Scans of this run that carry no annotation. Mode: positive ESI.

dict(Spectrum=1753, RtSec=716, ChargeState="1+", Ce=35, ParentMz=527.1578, peak_mz=[347.1160, 365.1693, 437.1504, 467.2333, 509.2812], height=[1774, 10000, 350, 392, 329])

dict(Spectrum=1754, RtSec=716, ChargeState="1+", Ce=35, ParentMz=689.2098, peak_mz=[347.1292, 365.2543, 509.2657, 527.2263, 629.3836], height=[1125, 1630, 1340, 10000, 368])

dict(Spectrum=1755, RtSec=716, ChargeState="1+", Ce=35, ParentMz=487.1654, peak_mz=[162.9356, 284.3180, 325.2148, 355.0903, 386.9046, 424.3715, 430.4202, 451.3091, 459.3863, 468.3575], height=[3835, 3472, 10000, 2605, 5269, 5874, 825, 1636, 3711, 4150])

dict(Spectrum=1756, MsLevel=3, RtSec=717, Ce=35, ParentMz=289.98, peak_mz=[121.2096, 146.0591, 195.1266, 215.0551, 224.0858, 226.0945, 231.7148, 253.9293, 262.0578], height=[4114, 2712, 4270, 7417, 3279, 10000, 4099, 5181, 7905])

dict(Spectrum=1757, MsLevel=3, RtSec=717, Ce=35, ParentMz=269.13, peak_mz=[96.4895, 212.6821, 213.3084, 253.3215], height=[1742, 10000, 3433, 6724])

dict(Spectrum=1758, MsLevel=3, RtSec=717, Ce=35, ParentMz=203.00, peak_mz=[113.0275, 143.0430, 199.4197], height=[10000, 7783, 2502])

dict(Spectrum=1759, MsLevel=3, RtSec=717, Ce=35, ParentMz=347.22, peak_mz=[184.9532, 202.9869, 237.2486, 275.0473, 317.1655, 322.1561, 329.1106], height=[10000, 4260, 679, 249, 3645, 685, 455])

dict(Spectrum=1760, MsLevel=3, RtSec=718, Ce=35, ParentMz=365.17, peak_mz=[185.0473, 203.0513, 275.1401, 305.0524, 347.1488], height=[2445, 10000, 3289, 3635, 2427])

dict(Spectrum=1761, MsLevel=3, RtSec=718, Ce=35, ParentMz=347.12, peak_mz=[185.0474, 203.0740, 224.9746, 287.2747, 317.1989], height=[10000, 404, 347, 316, 736])

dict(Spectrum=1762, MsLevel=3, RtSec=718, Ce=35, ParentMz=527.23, peak_mz=[203.1044, 347.2006, 365.1711, 437.2061, 467.2577, 509.2712], height=[222, 1799, 10000, 620, 712, 331])

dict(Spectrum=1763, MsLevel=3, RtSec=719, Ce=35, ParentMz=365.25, peak_mz=[184.9415, 203.0952, 275.1139, 305.1459, 347.1538], height=[1932, 10000, 963, 2637, 1210])

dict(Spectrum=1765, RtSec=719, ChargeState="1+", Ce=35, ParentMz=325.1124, peak_mz=[164.0026, 253.7513, 259.0840, 259.8243, 269.2263, 270.0564, 271.2897, 271.9569, 290.0374, 307.8955], height=[257, 844, 332, 1522, 2935, 533, 305, 2338, 10000, 745])

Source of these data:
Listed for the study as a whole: food metagenome, blank sample
Acquired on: LTQ-FT (Thermo Fisher Scientific)
Sample: organism: food metagenome; food: Bread
Project: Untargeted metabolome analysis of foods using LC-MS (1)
